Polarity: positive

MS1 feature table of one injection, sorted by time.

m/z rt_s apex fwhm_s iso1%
284.894 772 9.1e0 7 -
223.985 773 2.0e1 5 -
143.958 773 4.1e1 9 -
157.994 773 6.5e0 5 -
102.132 774 9.1e0 4 -
510.258 774 8.9e0 4 -
144.987 775 1.0e1 4 -
137.966 775 1.2e1 5 -
313.885 775 1.1e1 8 -
100.016 776 1.4e1 15 -
139.026 776 1.0e1 2 -
163.984 776 7.1e0 2 -
110.522 776 8.1e0 3 -
115.969 777 3.2e1 21 -
140.996 777 3.0e1 11 -
144.998 777 6.1e0 6 -
469.082 777 9.1e0 4 -
562.156 778 7.1e0 3 -
113.969 778 3.2e1 5 -
184.985 779 4.7e1 4 -
509.248 779 2.8e1 6 -
142.994 779 1.9e1 5 -
545.339 779 8.5e0 2 -
128.964 779 9.1e0 5 -
335.239 780 1.2e1 5 -
137.965 780 1.1e1 6 -
156.991 780 1.0e1 7 -
531.229 781 4.2e1 8 -
509.254 781 3.3e1 6 -
117.962 781 1.3e1 5 -
465.186 782 2.1e1 5 -
241.878 782 1.8e1 6 -
531.364 782 3.4e1 5 -
895.407 782 2.7e1 3 -
711.422 782 2.4e1 4 -
114.015 782 7.7e0 4 -
158.001 783 1.0e1 3 -
142.989 783 1.2e1 6 -
113.019 784 2.6e1 17 -
102.510 784 4.1e0 3 -
128.954 784 1.0e1 4 -
112.521 785 2.8e1 20 -
149.025 785 9.6e0 16 -
102.126 785 5.1e0 3 -
114.021 785 8.1e0 4 -
241.877 786 2.5e1 6 -
101.012 786 7.1e0 5 -
112.964 786 5.5e0 5 -
113.522 786 5.1e0 4 -
140.954 786 8.5e0 9 -
110.520 787 6.1e0 4 -
145.955 787 2.3e1 3 -
115.966 788 2.9e1 9 -
531.381 788 2.8e1 4 -
101.509 788 9.1e0 6 -
125.964 788 9.1e0 6 -
143.962 788 4.6e1 15 -
184.982 789 5.1e1 13 -
143.959 789 4.2e1 7 -
711.398 789 1.7e1 5 -
545.334 789 1.6e1 3 -
156.988 789 1.2e1 4 -
128.957 790 1.4e1 4 -
141.985 790 3.6e1 7 -
140.993 791 3.6e1 13 -
286.892 791 5.1e0 3 -
353.253 792 2.8e1 4 -
154.972 792 1.4e1 4 -
261.206 792 1.0e1 4 -
167.986 792 6.6e0 4 -
158.966 793 3.1e1 4 -
182.961 793 2.8e1 10 -
165.992 793 1.8e1 5 -
128.959 793 1.0e1 3 -
113.969 793 3.0e1 13 -
137.966 793 1.1e1 6 -
138.971 793 1.0e1 9 -
110.020 794 2.3e1 29 -
101.506 794 8.1e0 3 -
145.955 795 1.9e1 6 -
117.958 795 9.1e0 4 -
178.991 795 9.1e0 5 -
286.887 796 8.1e0 5 -
115.966 796 2.8e1 5 -
153.963 797 1.6e1 4 -
256.900 797 1.5e1 4 -
141.985 797 2.8e1 3 -
112.518 798 2.7e1 3 -
165.989 798 2.1e1 16 -
140.956 798 1.4e1 4 -
154.996 798 9.6e0 5 -
338.261 799 1.9e1 6 -
137.970 799 1.3e1 5 -
184.982 800 5.6e1 7 -
243.875 800 3.0e1 5 -
140.995 801 4.6e1 14 -
112.094 801 8.1e0 4 -
112.522 801 3.0e1 4 -
457.206 801 2.3e1 4 -
158.962 802 2.6e1 11 -
144.997 802 1.4e1 3 -
101.073 803 1.4e1 14 -
284.898 803 1.2e1 9 -
102.137 803 8.1e0 3 -
241.879 803 1.7e1 7 -
353.248 804 2.3e1 5 -
145.958 804 2.3e1 10 -
101.011 804 1.1e1 6 -
337.259 804 4.5e1 17 -
142.991 805 1.8e1 15 -
117.965 805 9.1e0 3 -
186.978 805 3.0e1 8 -
115.969 805 2.8e1 5 -
182.962 805 2.5e1 3 -
113.966 805 1.8e1 11 -
156.995 805 8.1e0 5 -
153.957 805 6.1e0 4 -
141.956 807 1.8e1 4 -
313.902 807 1.3e1 6 -
149.020 807 7.1e0 6 -
184.981 809 5.4e1 6 -
290.597 809 5.1e0 4 -
540.150 809 8.1e0 6 -
506.252 809 5.9e0 3 -
102.511 809 5.1e0 3 -
112.520 810 3.3e1 14 -
140.995 810 3.1e1 3 -
137.976 810 8.1e0 5 -
115.968 810 3.2e1 35 -
223.979 810 1.5e1 7 -
141.981 811 4.5e1 3 -
110.025 811 1.8e1 4 -
417.224 811 1.1e1 8 -
140.959 811 6.2e0 5 -
144.989 812 8.1e0 4 -
592.533 812 6.1e0 5 -
111.863 812 6.1e0 3 -
781.473 812 5.1e0 4 -
927.112 812 5.1e0 5 -
340.339 813 1.0e1 2 -
113.018 814 3.0e1 21 -
313.883 814 1.1e1 4 -
244.880 814 8.7e0 3 -
126.970 814 4.7e0 4 -
182.967 814 3.1e1 4 -
536.144 815 1.1e1 4 -
145.955 816 2.5e1 6 -
182.193 816 5.1e0 6 -
112.965 816 4.9e0 4 -
243.878 816 4.2e1 3 -
113.969 816 2.0e1 16 -
256.907 816 1.1e1 6 -
101.971 816 7.1e0 4 -
448.231 817 2.0e1 4 -
435.223 817 9.1e0 4 -
893.406 817 7.1e0 4 -
154.965 817 1.1e1 4 -
422.344 817 6.1e0 5 -
443.298 817 5.1e0 4 -
186.975 818 3.1e1 8 -
541.155 818 2.6e1 3 -
112.521 818 2.8e1 10 -
101.512 818 9.8e0 10 -
142.987 819 2.5e1 4 -
290.596 819 2.2e1 6 -
167.989 819 6.1e0 5 -
110.022 819 2.1e1 17 -
138.979 819 1.4e1 8 -
241.879 819 1.3e1 8 -
527.211 820 1.4e1 4 -
256.912 820 8.7e0 6 -
101.076 820 1.8e1 14 -
113.966 821 1.2e1 5 -
313.256 821 1.0e1 4 -
291.595 821 1.1e1 4 -
114.019 821 1.1e1 4 -
101.009 821 1.0e1 4 -
399.294 821 5.1e0 4 -
483.241 822 4.5e1 14 -
302.960 822 3.8e1 10 -
290.599 822 2.4e1 7 -
639.078 822 1.6e1 5 -
110.977 822 7.1e0 5 -
270.088 822 4.4e1 11 -
511.197 822 1.0e1 4 -
715.136 822 6.1e0 4 -
339.259 822 5.1e0 7 -
417.223 823 1.2e1 3 -
965.457 823 2.4e1 6 -
540.167 823 2.1e1 4 -
536.152 823 1.6e1 8 -
304.961 823 1.4e1 5 -
291.096 823 8.1e0 6 -
143.963 824 5.4e1 3 -
144.983 824 1.2e1 5 -
117.968 824 1.2e1 7 -
128.957 824 1.1e1 4 -
154.963 824 7.1e0 4 -
506.224 825 4.2e1 8 -
182.968 825 2.7e1 8 -
